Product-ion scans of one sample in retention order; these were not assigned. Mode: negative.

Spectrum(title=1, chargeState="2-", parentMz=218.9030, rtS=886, peaks=[(61.9872, 316), (142.8969, 212), (160.8412, 999), (170.9870, 361), (174.9893, 712), (175.0365, 172), (178.9920, 615), (184.8761, 179), (190.9921, 359), (198.9817, 573), (198.9999, 743), (201.8350, 431), (201.8790, 201), (202.8870, 229)])

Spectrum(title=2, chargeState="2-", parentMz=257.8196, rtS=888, peaks=[(219.8455, 438), (221.8424, 999), (257.8192, 29)])

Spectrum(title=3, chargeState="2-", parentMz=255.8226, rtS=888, peaks=[(219.8454, 999)])

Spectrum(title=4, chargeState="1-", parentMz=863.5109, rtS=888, peaks=[(60.9416, 955), (75.9978, 385), (126.8290, 354), (154.0931, 348), (213.0155, 999), (380.9024, 368), (553.7357, 396)])

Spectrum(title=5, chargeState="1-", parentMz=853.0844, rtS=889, peaks=[(60.9442, 152), (60.9471, 145), (125.9515, 104), (213.0142, 252), (515.5394, 105), (701.8940, 139), (853.0884, 999)])

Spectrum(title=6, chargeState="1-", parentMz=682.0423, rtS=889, peaks=[(61.0852, 37), (72.9331, 35), (131.8257, 37), (143.0112, 165), (157.9874, 34), (213.0144, 348), (229.0096, 50), (239.0118, 46), (257.0267, 40), (278.3154, 36), (453.0333, 999), (556.2339, 40), (650.0554, 110), (682.0439, 496)])

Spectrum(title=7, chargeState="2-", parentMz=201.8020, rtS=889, peaks=[(159.8931, 53), (164.8357, 999), (166.8327, 313), (201.8019, 830), (219.8455, 21)])

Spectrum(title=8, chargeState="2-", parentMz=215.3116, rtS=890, peaks=[(60.9464, 108), (61.9874, 62), (116.9950, 82), (125.8725, 999), (126.8803, 80), (128.9950, 93), (153.1285, 96), (157.8625, 316), (159.0423, 86), (166.9922, 249), (182.8593, 314), (194.9879, 405), (195.0061, 101), (197.1182, 94)])

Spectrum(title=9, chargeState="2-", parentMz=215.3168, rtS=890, peaks=[(60.5919, 64), (125.8725, 999), (126.8803, 60), (128.9951, 86), (153.1275, 70), (157.8625, 290), (159.0419, 93), (164.9958, 57), (166.9922, 230), (182.8596, 274), (194.9873, 355), (195.0070, 127), (219.0500, 128), (219.0759, 88)])

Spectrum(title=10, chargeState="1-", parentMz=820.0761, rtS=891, peaks=[(60.9507, 447), (67.9132, 168), (100.0866, 205), (133.0925, 180), (231.0280, 190), (281.2488, 195), (301.7101, 347), (322.3961, 170), (708.6587, 553), (820.0692, 999)])

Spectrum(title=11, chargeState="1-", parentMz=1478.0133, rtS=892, peaks=[(152.9955, 490), (153.0081, 92), (215.9036, 999), (255.2287, 126), (279.2336, 579), (280.0792, 125), (281.2475, 377), (293.1095, 126), (307.2600, 160), (415.2284, 195), (458.4771, 116), (1194.3910, 109), (1314.5490, 116)])

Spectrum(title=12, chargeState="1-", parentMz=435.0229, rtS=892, peaks=[(314.9888, 5), (327.0037, 28), (347.0122, 20), (367.0221, 6), (374.9919, 10), (395.0042, 9), (412.3274, 6), (415.0216, 25), (422.7164, 6), (435.0233, 999)])

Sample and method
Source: Danio rerio
Instrument: Thermo Q Exactive HF-X Orbitrap
Run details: method: reversed phase C18, positive/negative switching, lipidomics; material: muscle; genotype: wild type; time: 4 weeks; chromatography: Reversed phase; ACQUITY UPLC BEH C18 (100 x 2.1mm,1.7um)
Title: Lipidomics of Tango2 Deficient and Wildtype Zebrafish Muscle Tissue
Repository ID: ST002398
